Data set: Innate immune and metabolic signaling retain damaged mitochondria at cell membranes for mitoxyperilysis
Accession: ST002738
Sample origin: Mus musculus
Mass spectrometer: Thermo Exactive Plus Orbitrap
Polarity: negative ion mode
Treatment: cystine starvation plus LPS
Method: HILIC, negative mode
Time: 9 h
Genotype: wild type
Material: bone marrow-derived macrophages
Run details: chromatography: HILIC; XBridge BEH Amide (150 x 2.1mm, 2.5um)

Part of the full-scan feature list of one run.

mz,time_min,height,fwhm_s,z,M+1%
217.003,14.07,4.3e4,87,-,-
314.208,14.07,4.2e4,36,-,-
803.920,14.07,3.4e4,7,2,90
330.167,14.11,7.8e4,10,-,-
239.059,14.15,5.1e5,12,1,11
127.870,14.15,4.5e4,10,-,-
838.011,14.15,4.4e4,12,-,-
129.870,14.15,4.0e4,10,-,-
616.237,14.15,3.9e4,19,-,-
265.132,14.19,9.0e5,12,1,13
197.808,14.19,4.7e5,94,-,-
166.018,14.19,2.8e5,10,-,-
261.055,14.19,1.8e5,24,-,-
230.153,14.19,1.5e5,7,-,-
180.053,14.19,1.3e5,14,-,-
330.203,14.19,1.2e5,10,-,-
297.104,14.19,9.4e4,17,-,-
152.936,14.19,7.5e4,55,-,-
312.983,14.19,7.1e4,10,-,-
330.956,14.19,6.1e4,14,-,-
169.834,14.19,5.9e4,24,-,-
125.873,14.19,4.6e4,12,-,-
227.104,14.19,4.5e4,10,-,-
314.980,14.19,4.2e4,12,-,-
239.905,14.19,4.1e4,56,-,-
332.952,14.19,4.1e4,14,-,-
135.945,14.19,3.9e4,12,-,-
160.820,14.19,3.4e4,17,-,-
154.947,14.19,3.2e4,22,-,-
172.958,14.19,3.1e4,34,-,-
147.045,14.23,7.1e5,14,1,9
200.048,14.23,5.9e5,17,1,8
291.944,14.23,4.4e5,14,1,10
295.937,14.23,1.3e5,14,-,-
74.940,14.23,1.3e5,60,-,-
172.830,14.23,1.1e5,24,-,-
257.994,14.23,9.6e4,12,-,-
259.991,14.23,5.9e4,10,-,-
828.945,14.23,4.9e4,7,-,-
410.176,14.23,4.8e4,7,-,-
357.214,14.23,4.8e4,14,-,-
838.676,14.23,4.5e4,22,-,-
157.908,14.23,4.4e4,53,-,-
165.069,14.23,3.9e4,12,-,-
163.040,14.23,3.5e4,48,-,-
297.934,14.23,3.2e4,10,-,-
785.006,14.23,3.2e4,36,-,-
134.884,14.27,1.8e5,26,-,-
170.833,14.27,1.6e5,26,-,-
129.870,14.27,6.1e4,14,-,-
815.938,14.27,5.8e4,10,2,71
108.920,14.27,5.6e4,34,-,-
150.860,14.27,5.0e4,17,-,-
83.025,14.27,4.8e4,22,-,-
171.832,14.27,3.9e4,14,-,-
215.129,14.27,3.3e4,38,-,-
255.968,14.27,3.2e4,12,-,-
837.345,14.27,3.0e4,39,-,-
816.946,14.31,6.8e5,17,2,90
190.054,14.31,6.4e5,24,1,8
195.811,14.31,3.7e5,87,-,-
140.976,14.31,2.9e5,41,-,-
199.805,14.31,2.6e5,58,-,-
829.953,14.31,2.5e5,14,2,88
823.953,14.31,2.2e5,14,2,87
195.976,14.31,1.8e5,46,-,-
187.038,14.31,1.1e5,24,-,-
127.873,14.31,8.6e4,19,-,-
180.034,14.31,8.3e4,10,-,-
694.669,14.31,6.4e4,12,-,-
267.080,14.31,6.4e4,22,-,-
802.931,14.31,5.7e4,12,2,71
154.934,14.31,4.7e4,36,-,-
227.067,14.31,3.5e4,21,-,-
160.788,14.31,3.5e4,41,-,-
803.938,14.35,4.2e5,14,2,92
329.127,14.35,1.9e5,12,-,-
190.051,14.35,1.2e5,14,-,-
207.077,14.35,1.1e5,17,-,-
226.031,14.35,8.8e4,21,-,-
262.128,14.35,6.7e4,12,-,-
127.870,14.35,6.1e4,19,-,-
146.061,14.35,5.9e4,19,-,-
113.024,14.35,5.5e4,17,-,-
283.068,14.35,5.2e4,10,-,-
144.046,14.35,4.9e4,17,-,-
320.161,14.35,4.9e4,10,-,-
131.866,14.35,4.1e4,17,-,-
836.681,14.35,3.9e4,24,-,-
826.451,14.35,3.7e4,17,-,-
127.943,14.35,3.2e4,14,-,-
162.803,14.35,3.1e4,24,-,-
789.922,14.39,6.5e5,14,2,100
335.050,14.39,3.0e5,12,-,-
196.028,14.39,1.4e5,14,-,-
336.169,14.39,1.0e5,17,-,-
172.831,14.39,8.8e4,24,-,-
364.188,14.39,8.6e4,12,-,-
782.915,14.39,7.3e4,14,2,147
467.210,14.39,7.0e4,7,-,-
